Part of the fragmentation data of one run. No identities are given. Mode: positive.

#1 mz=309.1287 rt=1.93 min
309.1323 : 100.0
307.1546 : 8.4
307.0848 : 2.9
290.1618 : 10.6
286.9987 : 3.8
265.1022 : 5.3
255.1362 : 1.5
247.1112 : 5.5
247.0830 : 6.6
243.9252 : 4.9
237.1398 : 4.2
225.0465 : 4.9
223.0942 : 6.6
214.0993 : 6.0
210.9060 : 4.2
210.0162 : 5.3
209.0677 : 3.1
205.1557 : 4.0
199.0997 : 6.6
195.0794 : 6.6
177.0528 : 4.9
170.9376 : 3.3
140.9838 : 4.0

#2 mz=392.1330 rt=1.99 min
390.2115 : 21.3
376.9935 : 14.2
373.1175 : 16.1
357.0231 : 17.4
345.0057 : 14.2
323.0612 : 21.3
303.0855 : 100.0
300.0896 : 14.8
285.1258 : 20.6
275.0840 : 18.1
241.0102 : 20.6
234.0860 : 15.5
234.0037 : 15.5
233.0785 : 20.6
229.0855 : 21.3
225.1072 : 19.4
225.0404 : 16.1
223.2009 : 16.1
223.0983 : 14.8
195.0977 : 18.1
193.0844 : 28.4
192.0648 : 14.2
191.0666 : 16.8
183.0935 : 16.8
182.0561 : 14.2
181.0435 : 16.1
152.0388 : 13.5
151.0875 : 17.4

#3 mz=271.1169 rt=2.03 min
271.1193 : 100.0
255.0950 : 10.0
255.0442 : 7.6
254.0909 : 5.6
252.9684 : 9.7
251.9306 : 3.5
242.0721 : 7.0
236.1688 : 7.0
229.1103 : 7.9
228.1123 : 5.9
226.0965 : 8.2
215.2023 : 5.6
211.0941 : 7.6
210.1202 : 6.5
198.0727 : 8.8
184.0852 : 12.0
181.0473 : 5.0
177.0078 : 5.0
155.1387 : 7.0
147.0008 : 10.6
143.1081 : 9.4
139.0798 : 8.5
119.0867 : 10.9

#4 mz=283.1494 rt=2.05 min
283.1513 : 100.0
281.1367 : 8.7
281.0948 : 5.8
274.0940 : 11.5
274.0610 : 5.5
271.0560 : 5.5
266.0238 : 3.4
265.1367 : 24.0
257.1186 : 6.7
256.0563 : 6.5
251.0650 : 3.1
247.2285 : 7.0
247.0892 : 7.9
237.0324 : 8.4
233.0329 : 7.2
231.1338 : 6.7
225.0703 : 4.6
223.0803 : 6.0
204.9988 : 5.3
203.8855 : 7.2
196.9782 : 4.3
184.0337 : 5.5
179.0111 : 4.6
169.0707 : 6.0
167.0955 : 5.3
139.0397 : 6.0
135.1181 : 6.5
93.8811 : 3.4

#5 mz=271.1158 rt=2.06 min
260.0905 : 97.5
253.1013 : 77.5
252.9524 : 70.0
252.0884 : 57.5
243.0520 : 62.5
237.1551 : 60.0
237.1059 : 65.0
235.1139 : 57.5
234.9246 : 67.5
229.0615 : 87.5
229.0132 : 72.5
228.1164 : 57.5
225.0763 : 62.5
213.0254 : 100.0
212.0151 : 60.0
211.0969 : 60.0
201.0405 : 57.5
191.1035 : 82.5
185.0455 : 55.0
181.0498 : 75.0
174.0290 : 87.5
170.0717 : 67.5
169.0603 : 67.5
157.0869 : 62.5
141.0878 : 75.0
134.9954 : 85.0
111.0429 : 67.5
110.9757 : 62.5

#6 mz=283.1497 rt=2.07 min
283.1521 : 100.0
275.0844 : 5.2
267.1265 : 4.4
266.1489 : 4.4
266.0942 : 5.2
265.8878 : 4.6
265.1436 : 26.3
264.9113 : 4.4
263.9074 : 5.0
262.0730 : 5.4
247.1428 : 4.3
241.0323 : 4.3
223.0942 : 5.4
221.0731 : 6.4
221.0524 : 5.0
215.0214 : 4.3
209.0363 : 4.8
188.0568 : 8.7
187.0749 : 4.8
183.1166 : 4.8
181.0956 : 5.4
165.0683 : 5.4
161.0934 : 4.8
153.0622 : 6.0
148.0410 : 4.8
146.9912 : 4.1
97.0273 : 6.0
95.0503 : 6.6

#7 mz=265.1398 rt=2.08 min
265.1375 : 96.8
259.0385 : 48.4
249.1324 : 53.2
247.1332 : 72.6
247.0614 : 46.8
246.0888 : 40.3
234.0406 : 45.2
224.0977 : 41.9
223.1358 : 67.7
217.1232 : 64.5
210.0308 : 62.9
209.0825 : 38.7
207.1059 : 54.8
196.0868 : 50.0
193.0773 : 48.4
187.1111 : 100.0
175.1107 : 48.4
175.0751 : 48.4
159.1138 : 96.8
159.0877 : 54.8
155.0074 : 40.3
151.0371 : 46.8
139.0564 : 38.7
139.0235 : 38.7
137.0954 : 41.9
137.0581 : 41.9
121.0288 : 58.1
107.0834 : 61.3

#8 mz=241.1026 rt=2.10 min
241.1045 : 100.0
225.1366 : 13.5
224.1487 : 22.5
223.1658 : 16.2
223.1272 : 27.0
220.0826 : 27.0
217.0149 : 26.1
207.0431 : 23.4
205.1704 : 19.8
200.0286 : 16.2
196.0323 : 27.9
195.0660 : 20.7
195.0271 : 22.5
190.9547 : 18.9
183.1006 : 18.9
183.0629 : 15.3
181.0596 : 27.0
177.0081 : 20.7
171.1203 : 22.5
165.0378 : 41.4
164.0747 : 27.0
160.9900 : 24.3
151.1124 : 20.7
151.0096 : 30.6
141.0882 : 20.7
139.0777 : 27.0
111.0830 : 24.3
99.0445 : 31.5

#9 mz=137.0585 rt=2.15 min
137.0582 : 100.0
122.0369 : 23.3

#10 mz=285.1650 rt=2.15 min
285.1664 : 100.0
283.1634 : 28.0
270.0960 : 17.8
267.1570 : 13.6
266.9176 : 14.4
265.1377 : 17.8
253.0853 : 18.6
253.0567 : 30.5
251.1235 : 18.6
250.8629 : 12.7
249.1486 : 14.4
241.0101 : 22.0
235.0618 : 21.2
222.1637 : 17.8
215.0530 : 27.1
209.1136 : 26.3
206.0950 : 26.3
197.1011 : 26.3
185.0779 : 14.4
181.0819 : 15.3
166.1007 : 24.6
150.0952 : 24.6
137.0461 : 16.1
128.0732 : 22.0
124.0375 : 18.6
123.0392 : 27.1
113.0596 : 44.1
98.9769 : 31.3

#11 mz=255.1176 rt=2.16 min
255.1178 : 100.0
250.9986 : 16.5
249.0085 : 18.0
239.7627 : 9.8
239.1371 : 15.8
236.1011 : 13.5
235.9389 : 21.8
235.0496 : 9.0
229.0613 : 12.8
226.1141 : 24.1
223.0759 : 29.3
219.0490 : 17.3
215.0647 : 15.0
213.1066 : 24.8
211.0605 : 21.8
209.1510 : 12.8
209.1165 : 20.3
193.1177 : 14.3
185.0454 : 14.3
183.0973 : 16.5
183.0623 : 20.3
173.0818 : 20.3
169.0887 : 14.3
168.0403 : 18.0
163.0783 : 14.3
161.0551 : 15.0

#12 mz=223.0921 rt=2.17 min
223.0936 : 100.0
221.0614 : 22.2
211.1610 : 20.6
211.0539 : 16.7
207.8432 : 15.9
206.1185 : 15.1
205.1846 : 16.7
205.0806 : 20.6
202.0417 : 18.2
200.0764 : 31.7
199.0467 : 16.7
195.0715 : 20.6
187.1323 : 19.0
186.1175 : 15.9
181.1226 : 16.7
169.0477 : 26.2
167.0753 : 14.3
159.9716 : 27.8
151.0780 : 27.8
136.0552 : 22.2

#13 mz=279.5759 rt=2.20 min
278.0121 : 22.8
277.0678 : 26.5
272.0739 : 19.1
269.0766 : 24.3
269.0406 : 19.8
268.1692 : 20.6
268.0691 : 100.0
261.1327 : 20.6
259.0579 : 25.7
244.0595 : 24.3
243.1308 : 19.1
239.0146 : 23.5
234.0712 : 25.7
227.0860 : 17.7
223.0914 : 19.1
221.0767 : 18.4
214.0531 : 31.6
212.0561 : 21.3
210.9960 : 19.1
197.0708 : 19.1
197.0175 : 25.0
186.0903 : 17.7
185.0827 : 22.8
181.0502 : 18.4
170.9952 : 19.8
139.0761 : 25.0
137.0582 : 18.4
97.0333 : 25.7

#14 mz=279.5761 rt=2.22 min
278.0381 : 56.1
277.0750 : 100.0
274.1467 : 43.9
272.2047 : 54.5
271.9288 : 53.0
269.0694 : 51.5
268.0714 : 98.5
268.0284 : 43.9
261.0838 : 42.4
261.0580 : 50.0
259.0659 : 62.1
251.1880 : 42.4
239.0787 : 40.9
237.0262 : 53.0
223.0939 : 45.5
201.0997 : 45.5
185.0684 : 39.4
180.0383 : 50.0
179.0190 : 53.0
171.0547 : 45.5
167.0763 : 48.5
167.0209 : 42.4
151.0777 : 39.4
127.0409 : 71.2
99.0839 : 42.4
99.0423 : 43.9
95.0871 : 50.0
94.9978 : 45.5

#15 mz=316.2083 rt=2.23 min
316.2073 : 100.0
308.9861 : 12.0
301.1254 : 11.2
281.1027 : 19.3
271.0625 : 13.3
251.0869 : 20.2
237.0048 : 11.2
235.0925 : 18.0
209.1252 : 17.6
209.0244 : 12.9
208.9957 : 12.0
200.0815 : 12.4
197.0828 : 19.3
195.0321 : 12.9
188.0701 : 16.7
185.0780 : 23.6
181.0471 : 10.7
169.0525 : 13.3
167.0323 : 11.2
150.0660 : 14.6
149.0820 : 12.0
149.0614 : 30.9
123.1176 : 12.4
105.0323 : 15.5
102.0918 : 32.6
101.0241 : 12.9
101.0101 : 11.6
81.0338 : 14.2

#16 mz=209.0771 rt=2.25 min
209.0775 : 100.0
199.0518 : 8.0
194.0470 : 10.9
193.9156 : 13.1
193.1454 : 9.5
180.0383 : 10.2
179.0616 : 7.6
178.0504 : 11.6
165.0910 : 9.1
163.0351 : 8.7
153.0890 : 5.5
151.0728 : 6.2
149.1282 : 10.2
147.0779 : 9.5
133.0909 : 8.7
123.0371 : 8.7
99.0462 : 10.5

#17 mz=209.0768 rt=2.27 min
209.0773 : 100.0
194.0585 : 22.8
191.1386 : 10.5
191.0918 : 7.2
181.0873 : 8.0
180.0383 : 6.9
179.0350 : 18.5
178.0584 : 10.1
177.0563 : 13.4
173.1290 : 9.1
166.0660 : 11.2
165.0962 : 12.0
162.0627 : 9.1
155.1063 : 12.0
151.1112 : 9.8
151.0385 : 13.0
149.0591 : 8.7
127.0386 : 9.8
111.0450 : 7.2
105.0323 : 10.1

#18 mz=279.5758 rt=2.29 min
278.0744 : 17.7
277.0769 : 54.7
268.0695 : 100.0
261.0676 : 17.7
259.2046 : 17.7
259.1758 : 15.3
259.0651 : 17.7
232.0538 : 19.2
225.1747 : 15.8
223.0530 : 34.5
221.0860 : 21.7
213.0078 : 15.8
205.0842 : 26.1
204.0872 : 15.3
204.0275 : 17.7
200.0353 : 20.7
185.1210 : 16.3
185.0765 : 25.6
183.0663 : 15.3
182.0264 : 17.2
169.0485 : 24.1
168.0379 : 19.7
165.0014 : 21.2
158.9969 : 17.2
154.0618 : 19.2
146.9957 : 19.7
127.0318 : 14.3
115.0829 : 15.3

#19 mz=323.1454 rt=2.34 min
323.1458 : 100.0
321.1304 : 15.3
321.0357 : 16.0
307.1547 : 19.1
307.1065 : 13.0
305.1413 : 11.5
303.0819 : 15.3
292.0414 : 24.4
289.0238 : 13.7
282.1416 : 17.6
279.1424 : 9.2
279.0692 : 24.4
269.1682 : 16.0
265.1061 : 22.9
263.1448 : 22.1
260.1104 : 10.7
233.1096 : 18.3
222.0843 : 25.2
202.0645 : 22.1
197.1129 : 16.0
195.1022 : 12.2
176.7962 : 16.0
172.1431 : 17.6
159.1030 : 16.8
157.1247 : 18.3
139.0730 : 10.7
127.0435 : 24.4
122.0564 : 19.8

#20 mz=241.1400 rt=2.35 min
241.1412 : 100.0
223.1301 : 22.2
222.1911 : 21.0
222.0813 : 25.1
221.0616 : 16.2
217.0677 : 16.8
217.0237 : 19.2
211.0135 : 18.6
207.1348 : 16.2
207.1090 : 18.0
201.0721 : 20.4
200.0455 : 16.8
200.0032 : 15.6
198.1263 : 14.4
193.1377 : 14.4
183.0333 : 15.6
181.0985 : 22.8
178.0749 : 22.8
168.9598 : 16.8
165.0890 : 28.1
164.1308 : 16.8
159.0904 : 18.0
147.1218 : 19.2
135.0744 : 13.8
127.1108 : 18.6
127.0771 : 18.0
107.0835 : 16.8
95.0874 : 15.0

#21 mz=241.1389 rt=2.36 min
241.1416 : 100.0
229.0796 : 14.6
225.1451 : 11.3
225.1093 : 10.1
224.1392 : 8.2
223.1267 : 14.6
223.0969 : 8.5
222.1194 : 9.3
213.0952 : 10.1
213.0749 : 15.5
211.1461 : 9.0
198.1455 : 8.5
195.1045 : 15.2
177.0475 : 9.0
167.0338 : 8.5
165.0886 : 9.0
149.0919 : 9.3
143.1081 : 9.0
137.0952 : 9.3
129.0578 : 8.5
125.0511 : 8.2
123.0836 : 7.9
123.0085 : 7.6
115.0745 : 9.0
111.0429 : 9.0
107.0874 : 8.5
107.0503 : 9.9
99.0404 : 7.9

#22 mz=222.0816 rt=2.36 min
222.0854 : 100.0
205.1187 : 27.0
205.0844 : 20.0
205.0531 : 26.1
202.0685 : 33.9
193.0764 : 23.5
190.1324 : 19.1
189.1285 : 17.4
187.0094 : 13.0
185.0456 : 21.7
184.9887 : 12.2
181.1062 : 29.6
177.0057 : 32.2
161.0098 : 16.5
159.0022 : 20.0
145.0994 : 31.3
141.0524 : 27.0
133.0611 : 17.4
133.0129 : 20.9
116.9922 : 26.1
107.0503 : 26.1
98.9750 : 20.0
97.0272 : 25.2

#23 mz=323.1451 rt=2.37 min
323.1466 : 100.0
321.2099 : 13.0
321.1647 : 14.4
303.0916 : 12.0
297.0444 : 16.3
293.0422 : 12.0
287.1067 : 13.9
269.1676 : 14.4
268.1720 : 13.5
254.1416 : 13.5
253.1742 : 16.3
249.1094 : 17.3
239.1220 : 13.5
227.0916 : 12.5
223.1416 : 13.9
219.0709 : 18.3
214.9044 : 12.5
207.0885 : 17.3
204.0789 : 14.9
192.1064 : 11.5
181.1249 : 14.4
171.1200 : 12.0
150.0417 : 16.3
145.0155 : 17.3
141.0903 : 13.5
101.0582 : 12.5
91.0395 : 15.9
87.0446 : 14.4

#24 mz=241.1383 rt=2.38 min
241.1404 : 100.0
239.0816 : 8.5
231.0578 : 11.5
229.0853 : 7.5
227.0912 : 7.2
225.1456 : 13.4
223.1331 : 9.8
219.1138 : 9.8
207.1402 : 21.0
205.0812 : 8.5
201.1137 : 7.2
198.0835 : 8.2
195.0608 : 17.7
189.1229 : 11.5
187.0717 : 16.7
183.1026 : 9.5
177.1241 : 8.5
174.9601 : 9.2
167.0902 : 7.5
165.0192 : 8.2
162.1107 : 7.9
153.0446 : 10.2
147.0754 : 8.9
139.1100 : 8.5
135.0832 : 7.9
127.1081 : 7.5
111.0784 : 9.2
108.0807 : 10.5

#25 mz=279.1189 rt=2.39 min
279.1181 : 100.0
271.0852 : 18.3
263.1193 : 21.7
261.1093 : 21.7
249.0838 : 20.0
243.2069 : 21.7
234.1436 : 13.0
230.0720 : 15.6
227.1122 : 20.0
223.1323 : 13.0
223.0936 : 21.7
223.0579 : 31.3
220.9216 : 15.6
217.0228 : 14.8
215.0909 : 24.4
208.0580 : 30.4
204.0701 : 19.1
199.1135 : 27.8
183.0811 : 23.5
175.0760 : 18.3
172.0588 : 24.4
154.0934 : 28.7
149.9829 : 21.7
145.0632 : 31.3
138.0668 : 28.7
137.0344 : 27.8
125.0977 : 25.2
99.0442 : 22.6

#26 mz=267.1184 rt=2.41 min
267.1215 : 100.0
265.1475 : 10.3
253.0790 : 10.3
251.1186 : 12.0
249.1078 : 19.4
249.0338 : 9.1
248.1327 : 12.4
239.0972 : 10.7
236.0706 : 9.1
233.1575 : 12.8
231.1791 : 9.1
221.0757 : 9.9
209.1183 : 14.9
208.0783 : 10.3
207.1314 : 10.7
206.1008 : 14.1
204.0788 : 9.9
197.1207 : 13.2
192.9186 : 14.5
185.1267 : 8.7
185.0563 : 16.1
181.0793 : 12.4
161.1007 : 10.7
157.1043 : 16.1
149.0966 : 9.1
141.1044 : 14.1
133.0587 : 12.0
95.0482 : 12.8

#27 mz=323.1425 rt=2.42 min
321.1276 : 69.2
321.0848 : 66.7
316.1261 : 74.4
307.1999 : 66.7
307.0847 : 66.7
305.1370 : 82.0
305.0952 : 92.3
289.1787 : 74.4
282.0338 : 71.8
278.1410 : 69.2
277.0958 : 64.1
276.1287 : 76.9
273.0959 : 61.5
269.1119 : 61.5
266.0757 : 74.4
250.0877 : 87.2
243.0550 : 82.0
239.1342 : 69.2
232.0975 : 64.1
232.0399 : 89.8
210.8365 : 94.9
209.0791 : 100.0
199.0828 : 59.0
183.0193 : 92.3
181.0471 : 59.0
153.0891 : 64.1
153.0447 : 59.0
142.0997 : 79.5

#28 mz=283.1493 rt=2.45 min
283.1502 : 100.0
279.0749 : 4.7
277.0388 : 5.2
276.1219 : 4.2
267.1531 : 5.7
265.1419 : 13.2
264.1607 : 4.1
249.1500 : 5.0
247.1454 : 5.7
247.1235 : 4.1
239.1587 : 4.8
237.1181 : 5.2
237.0445 : 4.1
233.0601 : 4.8
228.0226 : 4.2
209.0849 : 4.5
207.1024 : 4.2
205.1310 : 4.4
177.0394 : 5.8
175.0840 : 4.4
167.1443 : 4.8
166.8047 : 4.1
153.0881 : 4.7
151.1143 : 4.1
151.0800 : 4.7
139.0725 : 4.7
137.0578 : 4.8
98.9689 : 4.5

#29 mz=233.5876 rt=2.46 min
231.0912 : 46.3
227.0583 : 48.8
225.0373 : 61.0
222.0865 : 100.0
218.0686 : 43.9
217.1022 : 65.9
216.2052 : 63.4
215.1279 : 73.2
214.1516 : 63.4
209.1482 : 53.7
204.1043 : 95.2
198.1228 : 82.9
197.1150 : 73.2
196.0150 : 36.6
179.1042 : 48.8
177.0102 : 58.5
174.1366 : 75.6
172.8199 : 31.7
158.9894 : 56.1
153.0520 : 58.5
100.0855 : 68.3

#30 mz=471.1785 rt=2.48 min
454.2094 : 61.5
440.1627 : 61.5
405.1190 : 63.5
403.1093 : 84.6
380.1202 : 55.8
358.6617 : 63.5
343.0885 : 55.8
335.0979 : 78.8
323.1542 : 61.5
313.0636 : 53.8
277.0991 : 76.9
270.0568 : 69.2
269.1310 : 55.8
267.1587 : 88.4
259.0756 : 100.0
256.1231 : 55.8
254.0240 : 76.9
235.0955 : 55.8
213.1561 : 80.8
209.0503 : 59.6
204.0389 : 59.6
197.0815 : 61.5
181.0873 : 67.3
163.0402 : 61.5
127.0678 : 65.4
111.1079 : 63.5
107.0832 : 51.9
101.0601 : 53.8

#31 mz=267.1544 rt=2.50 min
267.1549 : 100.0
265.1343 : 8.7
257.1029 : 11.3
249.1136 : 22.4
238.0456 : 13.4
233.1214 : 7.6
231.1468 : 9.0
231.0977 : 7.3
223.0941 : 7.6
221.0168 : 9.3
209.1140 : 8.7
204.0770 : 8.1
191.1114 : 10.2
189.0878 : 8.1
187.1430 : 8.1
187.1103 : 9.3
187.0776 : 7.3
181.0795 : 9.9
173.0929 : 7.3
165.1015 : 9.6
163.1116 : 8.7
158.0895 : 7.0
142.0975 : 7.3
140.0468 : 9.3
131.0474 : 7.8
121.0266 : 8.1
109.0687 : 10.5
102.0577 : 8.4

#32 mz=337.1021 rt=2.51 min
337.1050 : 100.0
335.1458 : 14.6
329.1139 : 20.7
303.1093 : 15.9
301.0913 : 17.7
293.0322 : 18.9
292.1465 : 15.9
270.9973 : 17.1
259.0929 : 18.9
254.0974 : 16.5
248.0829 : 23.2
245.0402 : 16.5
241.1590 : 18.3
239.0637 : 18.3
237.1124 : 15.2
223.1626 : 17.7
223.1001 : 15.9
203.1187 : 22.6
194.0740 : 16.5
191.0260 : 15.9
182.0724 : 21.3
181.0515 : 26.8
178.0826 : 16.5
177.0662 : 17.7
175.1265 : 18.9
167.0700 : 18.9
147.1192 : 20.1
145.0996 : 17.7

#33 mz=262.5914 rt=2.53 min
260.0916 : 13.1
252.0827 : 16.6
251.0853 : 100.0
250.1104 : 14.7
227.0726 : 34.7
226.0459 : 14.7
219.0716 : 12.7
199.1058 : 12.4
195.0993 : 13.9
191.0578 : 14.7
189.1236 : 16.2
187.1133 : 14.3
185.1381 : 16.2
184.0990 : 15.1
182.0297 : 18.2
180.0602 : 12.4
177.0035 : 18.2
176.0661 : 14.3
173.0954 : 16.2
171.0034 : 12.4
167.0831 : 12.7
167.0496 : 13.9
158.9965 : 18.5
157.1047 : 13.9
155.0546 : 12.7
153.0574 : 13.9
109.0626 : 13.9
95.0466 : 13.1

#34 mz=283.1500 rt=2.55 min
283.1519 : 100.0
281.1353 : 15.8
279.0854 : 5.2
268.0819 : 8.2
266.1768 : 5.1
266.1424 : 10.9
265.1434 : 17.8
265.1057 : 5.7
252.0792 : 4.9
251.0867 : 4.9
247.1363 : 4.9
243.9970 : 5.4
231.0976 : 4.9
229.1220 : 4.7
219.0140 : 5.9
212.0733 : 4.7
207.1030 : 7.8
181.0473 : 4.7
166.0368 : 4.9
158.9922 : 5.2
155.1065 : 5.1
145.0492 : 5.7
137.0968 : 8.8
133.0980 : 6.4
131.0040 : 4.7
123.0417 : 5.4
121.0594 : 4.9
89.0572 : 4.7

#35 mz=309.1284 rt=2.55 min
309.1320 : 100.0
291.0718 : 5.0
290.1145 : 4.3
269.1547 : 5.4
267.0627 : 7.4
265.1381 : 4.6
261.0712 : 4.3
255.1364 : 6.5
251.1252 : 4.3
247.1239 : 4.3
245.1493 : 4.3
243.0522 : 4.1
231.0553 : 4.6
227.1638 : 6.7
211.1752 : 5.9
202.1038 : 5.0
197.0790 : 4.6
185.0944 : 5.4
185.0619 : 6.9
181.0312 : 5.6
173.1345 : 4.6
166.0958 : 12.4
165.0863 : 11.7
147.0684 : 4.4
123.0439 : 5.0
121.0988 : 4.1
111.1185 : 4.3
102.0919 : 5.6

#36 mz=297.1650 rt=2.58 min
297.1664 : 100.0
295.0978 : 11.5
283.0508 : 8.9
281.1367 : 8.9
263.1740 : 8.4
263.1318 : 12.4
255.0534 : 9.2
250.1507 : 10.4
250.0908 : 9.5
249.0432 : 8.9
245.1142 : 32.6
244.7625 : 10.7
203.1080 : 10.9
203.0668 : 16.7
202.1035 : 9.5
198.0781 : 8.6
185.1039 : 10.7
185.0587 : 10.1
173.0949 : 25.1
165.0910 : 9.5
163.1419 : 8.1
157.1068 : 9.2
157.0618 : 9.2
153.0841 : 8.6
145.0490 : 8.1
134.0543 : 12.4
133.0479 : 16.7
98.9789 : 11.2

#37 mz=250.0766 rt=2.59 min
250.0781 : 100.0
241.0479 : 10.2
234.1078 : 11.0
231.1026 : 11.4
231.0132 : 12.6
228.0594 : 11.0
225.0350 : 11.0
223.0527 : 11.8
217.1556 : 13.8
206.1214 : 12.2
203.0379 : 12.6
194.0715 : 10.6
193.0614 : 16.1
189.0085 : 9.8
186.0469 : 11.0
177.0080 : 12.6
172.0803 : 11.8
170.9901 : 10.2
165.0940 : 15.7
165.0710 : 11.0
145.0661 : 9.8
145.0469 : 9.8
142.0430 : 12.6
134.9957 : 12.2
133.0528 : 23.6
133.0361 : 14.6
107.0495 : 16.1
97.0313 : 13.8

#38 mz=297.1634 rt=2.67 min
293.1323 : 67.5
287.1351 : 67.5
281.0697 : 67.5
279.0733 : 100.0
270.1828 : 97.5
250.9717 : 75.0
249.0698 : 80.0
240.1621 : 85.0
212.0900 : 75.0
210.0865 : 92.5
208.0622 : 67.5
205.0741 : 80.0
195.1041 : 72.5
193.0635 : 77.5
183.1012 : 67.5
181.0857 : 85.0
178.9801 : 77.5
177.0882 : 95.0
172.9728 : 65.0
164.0802 : 85.0
163.0818 : 72.5
157.0203 : 72.5
138.0911 : 97.5
135.0794 : 70.0
123.1173 : 67.5
123.0356 : 75.0
115.0409 : 75.0
114.0923 : 67.5

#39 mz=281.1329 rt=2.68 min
271.1132 : 45.6
265.1429 : 100.0
265.0956 : 39.3
264.0282 : 39.3
263.1294 : 34.2
255.0517 : 34.2
250.0702 : 38.0
245.1161 : 35.4
243.0657 : 35.4
242.1104 : 59.5
239.0524 : 39.3
231.1350 : 39.3
231.0563 : 44.3
227.0627 : 45.6
221.0740 : 60.8
219.1005 : 35.4
216.0660 : 40.5
201.0783 : 31.6
196.0887 : 46.8
194.0887 : 49.4
194.0693 : 39.3
191.1177 : 32.9
186.0719 : 46.8
181.0669 : 31.6
168.0942 : 36.7
157.0503 : 34.2
153.0949 : 45.6
121.0534 : 39.3

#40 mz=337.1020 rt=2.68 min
335.2128 : 50.0
335.1399 : 100.0
321.1383 : 64.6
319.1803 : 52.1
318.2204 : 47.9
309.1139 : 56.2
281.1097 : 83.3
277.1471 : 54.1
273.1073 : 58.3
257.0785 : 50.0
253.0741 : 70.8
251.0882 : 52.1
244.1038 : 68.7
242.0980 : 62.5
219.0834 : 62.5
216.1129 : 64.6
209.1207 : 45.8
197.1190 : 52.1
196.0887 : 52.1
195.1305 : 54.1
195.0944 : 45.8
194.9887 : 50.0
193.0940 : 79.1
178.1232 : 66.6
157.1227 : 89.6
156.0337 : 60.4
151.0443 : 97.9
124.0405 : 60.4

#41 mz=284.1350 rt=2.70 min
269.0905 : 74.0
266.0804 : 72.0
265.1443 : 92.0
263.7079 : 88.0
255.0325 : 58.0
250.9969 : 58.0
249.0446 : 66.0
242.0421 : 62.0
241.0795 : 56.0
230.1158 : 68.0
227.0927 : 54.0
225.1048 : 54.0
224.0509 : 60.0
221.0799 : 62.0
205.1186 : 100.0
195.1499 : 66.0
191.0176 : 56.0
177.1332 : 60.0
173.0155 : 60.0
169.0068 : 60.0
167.0321 : 60.0
165.0925 : 70.0
163.1148 : 58.0
156.0063 : 62.0
149.0999 : 60.0
143.1445 : 62.0
131.0867 : 60.0
127.0348 : 60.0

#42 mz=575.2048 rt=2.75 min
575.2087 : 100.0
573.2007 : 7.3
549.1899 : 7.1
492.6807 : 13.6
481.0058 : 6.7
419.0663 : 8.0
417.1744 : 7.8
369.1905 : 8.0
369.1126 : 6.9
367.1678 : 9.1
343.0705 : 6.7
339.1570 : 6.7
337.1084 : 6.9
327.1838 : 8.2
323.1511 : 6.9
321.1278 : 12.1
319.1148 : 6.7
309.1370 : 9.3
293.1344 : 6.7
277.1110 : 12.1
271.0606 : 6.7
269.0189 : 6.5
261.0680 : 7.6
242.2209 : 6.7
225.0898 : 7.6
202.0670 : 6.9
190.0913 : 7.1
181.0474 : 6.9

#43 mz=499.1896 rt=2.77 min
499.1940 : 100.0
453.1408 : 18.6
416.1197 : 20.4
411.7924 : 24.0
411.1703 : 19.2
363.2135 : 18.0
359.1827 : 18.0
337.1574 : 22.2
316.1227 : 21.6
297.0573 : 24.0
283.1432 : 22.8
267.1501 : 40.1
255.1554 : 25.8
242.1061 : 26.3
239.9758 : 19.2
235.0713 : 24.0
197.0880 : 20.4
185.0829 : 54.5
185.0429 : 24.0
181.0499 : 32.3
165.0912 : 18.6
161.0983 : 21.6
159.1026 : 19.8
153.0510 : 19.8
151.0373 : 31.1
146.0510 : 18.0
142.0452 : 21.0
86.0941 : 25.8

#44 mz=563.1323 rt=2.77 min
563.1320 : 100.0
432.1345 : 20.6
431.1746 : 18.1
419.1639 : 21.6
374.2880 : 17.7
371.1086 : 20.1
365.1355 : 21.1
365.0881 : 24.0
356.1433 : 17.7
337.1551 : 18.1
324.1141 : 15.7
323.1464 : 17.7
321.1319 : 27.9
317.1823 : 17.2
309.1640 : 19.1
307.1778 : 16.7
306.1573 : 23.0
291.1295 : 16.2
281.1383 : 22.1
279.0720 : 15.7
277.0993 : 19.6
267.1783 : 16.2
267.1516 : 27.0
255.0282 : 18.1
239.0296 : 17.2
181.0486 : 17.2
134.9793 : 15.7
109.0271 : 19.1

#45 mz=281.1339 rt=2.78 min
281.1351 : 100.0
279.1483 : 4.0
263.1253 : 9.2
260.0648 : 4.5
258.0647 : 4.1
251.1190 : 5.2
247.1380 : 5.7
225.1132 : 4.5
223.1326 : 3.5
209.0792 : 3.6
207.1059 : 3.5
205.0844 : 3.5
195.1156 : 3.8
189.0464 : 5.5
183.0975 : 4.6
181.0472 : 3.8
178.0558 : 3.5
173.0793 : 3.4
165.0851 : 8.9
159.1235 : 4.3
159.0850 : 3.9
150.0563 : 3.8
135.1204 : 4.1
127.1150 : 4.0
110.0588 : 3.9
105.0711 : 3.9
99.0435 : 6.2
98.9809 : 4.4

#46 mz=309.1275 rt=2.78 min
309.1316 : 100.0
307.1524 : 15.7
299.0918 : 11.0
299.0659 : 9.7
293.1858 : 11.6
293.1294 : 8.8
291.1517 : 10.7
290.0899 : 10.0
289.0772 : 12.5
275.0937 : 8.5
246.0666 : 10.7
235.0609 : 9.7
223.1266 : 8.8
218.0247 : 8.5
217.0789 : 8.5
216.1029 : 11.9
207.1028 : 11.6
201.0094 : 8.5
191.1056 : 8.8
181.0472 : 8.1
159.0624 : 10.0
147.0659 : 8.1
127.1060 : 10.7
127.0746 : 8.5
105.0680 : 10.7
102.0898 : 11.0
98.9769 : 9.4
95.0910 : 8.8

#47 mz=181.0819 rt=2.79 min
181.0827 : 100.0
170.0145 : 8.8
167.0029 : 39.7
165.0860 : 33.8
159.9729 : 44.1
159.0473 : 50.0
157.9742 : 35.3
150.0319 : 60.3
141.0666 : 38.2
141.0429 : 51.5
130.9675 : 17.7
123.1145 : 51.5
123.0438 : 38.2
117.0676 : 27.9
113.9662 : 45.6
107.0853 : 36.8
97.9691 : 36.8
97.0645 : 39.7
95.0483 : 60.3
88.9332 : 30.9

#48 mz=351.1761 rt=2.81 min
351.1763 : 100.0
344.2005 : 15.5
335.1870 : 17.0
321.0962 : 12.5
307.2564 : 14.0
296.1188 : 17.5
293.1409 : 17.0
277.1428 : 15.0
270.0836 : 15.5
269.0994 : 13.0
262.1118 : 16.0
260.0075 : 12.0
249.1003 : 12.5
246.1296 : 22.0
240.0903 : 13.5
238.1164 : 16.5
233.0668 : 13.5
231.1251 : 12.0
231.0948 : 13.5
229.0589 : 13.0
207.1404 : 13.5
189.0824 : 12.0
177.0849 : 17.5
159.1154 : 12.0
158.9497 : 16.0
153.0919 : 14.0
150.0541 : 14.5
101.0583 : 13.0

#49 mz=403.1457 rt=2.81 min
385.1267 : 23.0
385.0916 : 20.9
384.1191 : 20.1
382.0766 : 21.6
367.1185 : 28.1
351.1815 : 21.6
329.0961 : 20.1
320.1156 : 23.0
315.1432 : 20.9
313.0784 : 20.1
301.0762 : 20.1
284.1050 : 25.2
282.2318 : 23.7
249.0783 : 20.1
243.1145 : 21.6
235.1021 : 25.9
230.1845 : 21.6
209.0767 : 19.4
209.0479 : 21.6
197.0764 : 23.7
192.0680 : 23.7
191.1418 : 19.4
190.1327 : 21.6
189.0906 : 19.4
175.0712 : 20.1
141.0195 : 19.4
137.0605 : 26.6
113.0708 : 100.0

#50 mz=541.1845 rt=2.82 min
464.1833 : 15.3
416.1690 : 18.8
343.1046 : 31.2
341.2143 : 17.8
325.0968 : 25.2
323.1477 : 18.3
323.1155 : 25.2
321.1247 : 16.3
321.0641 : 16.3
317.0799 : 19.3
307.0784 : 17.3
301.0949 : 14.9
299.1560 : 19.3
297.1272 : 17.8
295.1419 : 14.9
285.0961 : 16.3
281.1393 : 16.3
281.0520 : 15.3
267.1509 : 29.2
242.1056 : 21.8
241.1043 : 69.8
227.1640 : 21.8
223.0794 : 16.8
219.1072 : 16.3
199.0587 : 27.7
182.0459 : 14.4
181.0506 : 100.0
123.1213 : 14.9

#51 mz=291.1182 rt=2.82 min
291.1176 : 100.0
289.1499 : 19.5
284.1118 : 17.6
283.1592 : 18.2
250.1134 : 24.5
246.1639 : 20.8
240.1644 : 14.5
217.1644 : 22.0
207.0401 : 18.2
205.1275 : 16.4
195.0214 : 15.1
193.0822 : 16.4
188.0023 : 15.7
187.0260 : 16.4
183.0493 : 15.7
175.1187 : 22.6
173.1157 : 14.5
155.1066 : 17.6
153.0882 : 15.1
152.0489 : 24.5
141.0574 : 15.7
136.0644 : 18.2
125.0958 : 16.4
115.1110 : 19.5
113.0562 : 17.6
99.0782 : 20.8
97.0666 : 14.5
97.0313 : 20.1

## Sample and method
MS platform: maXis
Method: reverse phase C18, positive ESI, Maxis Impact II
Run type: blank
Data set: Lululemon clothes study
Keywords: clothes, beauty
